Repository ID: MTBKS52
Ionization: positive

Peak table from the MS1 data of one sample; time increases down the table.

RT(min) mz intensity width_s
9.93 159.967 1.4e1 9
9.94 153.987 6.1e0 3
9.94 167.984 3.0e0 5
9.94 109.021 6.1e0 4
9.95 111.986 2.0e1 16
9.95 102.511 2.0e0 3
9.96 111.520 2.1e1 14
9.96 282.926 9.1e0 3
9.96 100.013 7.1e0 4
9.97 182.998 1.8e1 4
9.97 169.979 1.4e1 8
9.97 130.008 9.1e0 11
9.97 460.261 9.1e0 5
9.97 174.960 3.0e0 3
9.98 138.988 6.1e0 7
9.98 147.965 6.1e0 4
9.99 241.885 2.0e1 7
10.00 112.959 1.7e1 3
10.00 346.297 1.3e1 4
10.00 142.961 6.1e0 4
10.01 143.963 2.3e1 6
10.01 135.118 1.0e1 4
10.01 101.072 7.3e0 6
10.01 153.993 5.1e0 3
10.02 145.955 1.2e1 4
10.03 114.970 1.0e1 12
10.03 183.985 3.0e0 5
10.04 115.966 2.3e1 4
10.04 139.020 3.0e0 5
10.05 113.015 1.5e1 3
10.05 101.506 6.1e0 3
10.07 145.927 8.1e0 5
10.07 110.524 4.1e0 4
10.07 110.977 4.1e0 5
10.07 254.937 4.1e0 5
10.08 140.995 1.4e1 6
10.08 182.200 3.3e0 6
10.08 108.965 2.0e0 5
10.09 112.966 1.2e1 4
10.10 191.183 9.3e0 3
10.10 107.097 2.0e0 5
10.11 139.989 2.7e1 4
10.11 112.521 1.2e1 7
10.11 145.948 1.2e1 5
10.11 108.023 2.0e0 6
10.11 117.962 6.3e0 5
10.12 176.964 2.0e0 4
10.13 184.988 1.9e1 3
10.13 112.962 1.1e1 3
10.13 121.104 3.4e0 4
10.14 415.207 1.7e1 4
10.14 114.016 4.5e0 10
10.14 126.967 4.1e0 6
10.15 360.317 1.6e1 5
10.15 125.962 5.1e0 4
10.15 111.120 5.1e0 4
10.16 694.406 3.5e1 11
10.16 185.991 3.9e0 6
10.16 699.363 2.6e1 4
10.16 139.022 5.1e0 4
10.17 367.150 2.6e1 7
10.17 369.166 4.1e0 7
10.18 113.018 1.2e1 6
10.18 695.424 1.1e1 8
10.18 191.181 1.0e1 10
10.18 101.012 5.1e0 10
10.18 101.506 4.1e0 4
10.18 167.978 3.0e0 4
10.19 731.302 1.8e1 7
10.19 154.994 1.7e1 4
10.19 261.224 1.2e1 3
10.20 165.986 1.0e1 6
10.21 112.960 1.8e1 4
10.21 368.154 1.2e1 8
10.21 107.088 2.1e0 3
10.21 127.969 6.1e0 5
10.22 154.999 1.5e1 3
10.22 335.253 1.3e1 4
10.22 145.940 1.3e1 7
10.22 101.072 7.1e0 6
10.22 147.968 7.1e0 3
10.22 102.095 3.0e0 3
10.23 111.521 2.6e1 4
10.23 115.966 2.5e1 10
10.23 390.330 2.0e1 8
10.23 112.521 1.2e1 9
10.24 338.260 4.1e0 3
10.25 730.288 2.4e1 5
10.25 111.982 1.3e1 10
10.25 158.014 1.1e1 4
10.25 155.978 3.0e0 5
10.26 143.966 1.7e1 4
10.26 236.944 1.0e1 9
10.26 143.047 4.1e0 7
10.27 366.154 1.5e1 5
10.27 241.893 2.4e1 8
10.28 142.969 7.1e0 4
10.28 137.988 6.1e0 4
10.29 140.997 1.2e1 5
10.29 404.334 9.1e0 5
10.29 165.995 8.1e0 4
10.29 125.964 5.1e0 5
10.29 129.951 4.1e0 3
10.29 153.137 3.0e0 6
10.30 184.986 2.8e1 5
10.30 154.992 1.5e1 6
10.30 149.138 2.0e0 7
10.31 117.963 7.1e0 5
10.32 520.295 3.5e1 3
10.32 111.523 2.2e1 24
10.32 367.157 2.0e1 11
10.32 493.295 5.1e0 4
10.32 102.094 5.1e0 3
10.32 158.001 1.5e1 4
10.32 121.106 3.0e0 3
10.33 128.958 3.5e1 5
10.33 497.316 2.6e1 4
10.33 117.937 4.1e0 7
10.33 125.969 4.1e0 5
10.34 346.302 2.2e1 9
10.34 159.969 1.3e1 8
10.34 124.958 6.1e0 11
10.35 381.264 1.8e1 3
10.35 571.253 8.1e0 5
10.35 199.997 4.1e0 4
10.35 149.138 2.0e0 7
10.36 111.114 5.6e0 4
10.36 625.797 2.0e0 4
10.37 360.324 1.7e1 5
10.37 143.038 5.1e0 3
10.38 112.963 1.7e1 6
10.38 158.004 1.7e1 6
10.38 169.981 1.3e1 5
10.38 112.517 1.3e1 7
10.38 113.014 1.3e1 4
10.38 660.359 9.1e0 5
10.38 126.960 8.1e0 2
10.39 115.970 2.4e1 6
10.39 367.659 9.8e0 5
10.39 492.281 7.1e0 5
10.39 100.008 7.1e0 3
10.39 131.964 4.1e0 3
10.41 130.011 1.0e1 6
10.41 368.654 1.0e1 3
10.41 171.990 1.0e1 6
10.41 101.508 5.1e0 4
10.41 137.965 4.1e0 4
10.42 140.966 7.1e0 3
10.42 114.982 4.8e0 3
10.42 102.131 4.6e0 3
10.43 699.368 3.7e1 4
10.43 573.235 6.1e0 6
10.43 184.989 2.2e1 5
10.44 354.282 3.0e1 7
10.44 261.224 1.7e1 5
10.44 223.987 6.1e0 7
10.44 391.282 4.1e0 3
10.44 121.099 3.0e0 3
10.45 367.161 2.7e1 5
10.45 366.141 1.0e1 3
10.47 731.301 2.7e1 6
10.47 515.329 9.1e0 4
10.47 135.121 6.1e0 5
10.47 131.096 4.1e0 5
10.47 109.100 3.0e0 4
10.48 101.072 9.1e0 5
10.48 366.659 8.1e0 5
10.48 117.935 5.1e0 6
10.49 128.956 3.7e1 8
10.49 147.971 3.2e0 6
10.49 109.025 2.0e0 5
10.49 159.967 1.1e1 4
10.49 569.254 7.1e0 6
10.49 142.995 6.1e0 4
10.49 703.385 3.0e0 5
10.49 287.153 3.0e0 3
10.50 335.264 3.5e1 10
10.50 392.591 2.0e0 4
10.51 699.375 3.6e1 7
10.51 117.958 1.2e1 5
10.51 200.000 4.1e0 4
10.51 101.970 3.0e0 3
10.52 694.396 3.0e1 8
10.52 102.028 7.1e0 4
10.52 127.969 4.1e0 5
10.52 147.052 3.0e0 5
10.53 659.374 1.6e1 3
10.53 140.997 1.3e1 6
10.53 704.843 4.2e0 2
10.53 391.338 4.1e0 4
10.54 366.160 1.3e1 3
10.54 158.004 1.0e1 3
10.54 113.522 4.1e0 4
10.54 102.094 9.1e0 5
10.54 171.153 5.1e0 5
10.55 154.997 1.8e1 9
10.55 119.959 4.1e0 4
10.56 115.965 2.0e1 12
10.56 112.520 1.4e1 6
10.56 269.175 5.1e0 4
10.57 184.985 2.3e1 5
10.58 730.282 2.4e1 3
10.58 381.268 1.0e1 4
10.58 183.979 5.1e0 5
10.59 184.990 2.3e1 5
10.59 153.132 2.0e0 4
10.60 140.996 1.3e1 4
10.60 117.964 1.3e1 6
10.60 163.992 4.1e0 5
10.60 113.019 1.3e1 3
10.60 492.265 1.3e1 8
10.60 700.342 4.9e0 4
10.60 453.233 4.1e0 3
10.60 101.007 4.1e0 7
10.61 182.974 2.0e1 10
10.61 115.968 2.0e1 14
10.61 144.983 6.1e0 6
10.61 101.965 3.0e0 8
10.62 112.962 1.1e1 4
10.63 731.300 1.2e1 4
10.63 695.402 8.1e0 5
10.64 241.889 1.7e1 7
10.64 110.518 6.1e0 4
10.65 100.510 3.1e1 25
10.66 477.276 2.0e1 6
10.66 102.042 3.0e0 4
10.67 111.988 1.3e1 4
10.67 153.991 9.1e0 5
10.67 159.965 9.1e0 4
10.69 113.015 1.8e1 19
10.70 145.952 1.1e1 7
10.71 730.296 2.0e1 3
10.71 492.276 1.3e1 5
10.71 595.314 6.7e0 3
10.71 147.965 6.1e0 3
10.71 112.962 1.1e1 3
10.71 295.899 3.0e0 2
10.73 149.955 6.1e0 4
10.73 151.990 3.0e0 3
10.74 303.883 5.1e0 4
10.75 269.176 3.0e0 4
10.75 183.961 2.0e0 4
10.76 476.278 3.3e1 5
10.76 111.522 2.7e1 15
10.76 143.964 2.1e1 4
10.76 102.131 4.1e0 4
10.76 304.909 4.1e0 4
10.77 353.277 3.8e1 5
10.77 101.511 7.8e0 2
10.77 142.972 7.1e0 4
10.77 114.014 5.1e0 5
10.78 130.971 3.2e1 2
10.78 115.969 2.1e1 6
10.78 171.987 1.0e1 5
10.78 775.422 6.1e0 4
10.79 182.979 1.7e1 5
10.80 694.398 1.9e1 5
10.80 154.993 1.8e1 2
10.80 569.241 6.1e0 3
10.80 111.942 2.0e0 3
10.81 110.019 2.7e1 5
10.81 110.519 5.1e0 6
10.82 112.954 8.1e0 5
10.82 137.968 5.1e0 4
10.82 184.984 2.2e1 6
10.82 477.282 1.4e1 3
10.82 102.094 3.0e0 3
10.82 109.111 2.0e0 4
10.83 143.038 5.1e0 7
10.83 176.977 4.1e0 7
10.84 111.520 2.3e1 5
10.84 114.018 3.0e0 5
10.85 110.522 8.1e0 5
10.86 146.990 3.0e0 4
10.86 109.024 2.0e0 5
10.87 140.995 1.9e1 5
10.87 111.523 2.5e1 7
10.87 115.969 2.4e1 6
10.87 233.153 2.0e0 5
10.88 144.985 1.4e1 4
10.88 169.985 1.3e1 6
10.91 143.955 1.7e1 5
10.91 145.956 1.1e1 6
10.91 138.964 7.1e0 4
10.91 242.873 4.1e0 3
10.91 153.997 3.0e0 3
10.92 519.338 3.0e1 9
10.92 184.988 2.3e1 6
10.92 367.376 5.1e0 5
10.92 170.976 3.0e0 5
10.93 882.125 2.0e0 5
10.93 775.427 1.2e1 4
10.93 101.507 8.1e0 9
10.95 487.253 2.5e1 4
10.96 100.013 9.9e0 9
10.97 130.012 8.1e0 5
10.98 186.963 3.6e1 5
10.98 559.193 7.1e0 4
10.98 101.512 4.1e0 5
10.99 112.518 1.6e1 4
10.99 153.013 5.1e0 4
11.00 562.183 5.1e0 5
11.00 267.157 2.0e0 4
11.01 111.984 1.6e1 4
11.01 142.998 7.1e0 5
11.01 144.995 5.1e0 4
11.01 125.966 4.1e0 3
11.01 131.531 2.0e0 4
11.02 487.255 1.9e1 5
11.02 187.969 1.1e1 4
11.02 101.068 9.3e0 3
11.02 102.009 5.1e0 4
11.04 366.380 1.5e1 5
11.04 156.968 1.1e1 4
11.04 102.506 3.0e0 4
11.04 267.906 2.0e0 3
11.04 282.088 3.0e0 5
11.05 139.030 3.0e0 4
11.06 130.968 3.7e1 4
11.06 143.966 2.0e1 2
11.06 531.412 5.1e0 4
11.07 518.308 5.1e0 4
11.08 241.889 1.7e1 5
11.08 127.972 6.1e0 7
11.08 353.155 3.0e0 3
11.09 337.279 1.3e1 5
11.09 140.966 9.3e0 4
11.09 130.007 9.1e0 5
11.09 601.254 3.0e0 5
11.09 101.976 3.0e0 4
11.10 633.208 1.8e1 5
11.10 154.995 1.5e1 4
11.10 635.211 1.3e1 5
11.10 114.017 4.1e0 6
11.11 116.973 5.1e0 5
11.12 144.989 5.1e0 4
11.13 287.640 7.1e0 3
11.14 111.521 2.3e1 18
11.14 100.016 1.1e1 8
11.14 172.000 1.0e1 2
11.14 573.237 2.0e0 4
11.15 139.990 3.8e1 39
11.15 128.951 2.8e1 5
11.16 636.203 8.1e0 5
11.16 114.973 7.1e0 7
11.16 240.102 7.1e0 4
11.17 102.039 4.1e0 5
11.18 632.197 1.2e1 4
11.19 158.000 1.2e1 6
11.19 117.963 8.1e0 6
11.19 258.896 7.1e0 7
11.19 102.092 7.1e0 4
11.20 130.968 2.8e1 20
11.20 515.329 5.1e0 3
11.20 109.024 4.1e0 4
11.20 182.984 2.3e1 6
11.20 334.253 1.8e1 3
11.20 278.625 7.1e0 4
11.21 497.321 1.4e1 4
11.21 137.995 5.1e0 3
11.21 109.521 2.0e0 4
11.22 113.015 1.4e1 6
11.22 142.996 1.0e1 5
11.22 153.979 9.1e0 4
11.23 114.973 7.1e0 7
11.23 111.780 2.0e0 4
11.24 101.510 6.1e0 5
11.25 115.968 2.8e1 27
11.25 182.973 2.4e1 5
11.25 263.233 5.1e0 5
11.26 337.276 2.0e1 4
11.26 412.219 6.1e0 6
11.26 102.097 2.2e0 4
11.27 100.012 1.2e1 9
11.27 101.506 7.4e0 4
11.27 461.198 5.1e0 4
11.27 102.504 3.0e0 3
11.28 353.272 3.3e1 3
11.28 165.993 8.1e0 4
11.29 563.194 1.0e1 5
11.29 307.193 6.1e0 4
11.29 506.243 6.1e0 4
11.29 229.069 3.0e0 3
11.30 139.993 3.4e1 7
11.30 503.154 2.0e0 4
11.31 469.248 3.4e1 5
11.31 523.285 1.4e1 5
11.31 159.968 1.1e1 5
11.31 110.521 6.1e0 7
11.32 559.186 1.3e1 7
11.32 601.238 4.1e0 4
11.33 507.277 1.6e1 7
11.33 452.240 1.1e1 4
11.33 101.013 5.1e0 6
11.33 596.303 5.1e0 3
11.33 469.105 4.1e0 5
11.35 247.049 3.0e0 2
11.36 184.991 2.9e1 11
11.36 128.956 2.7e1 5
11.36 114.015 7.1e0 5
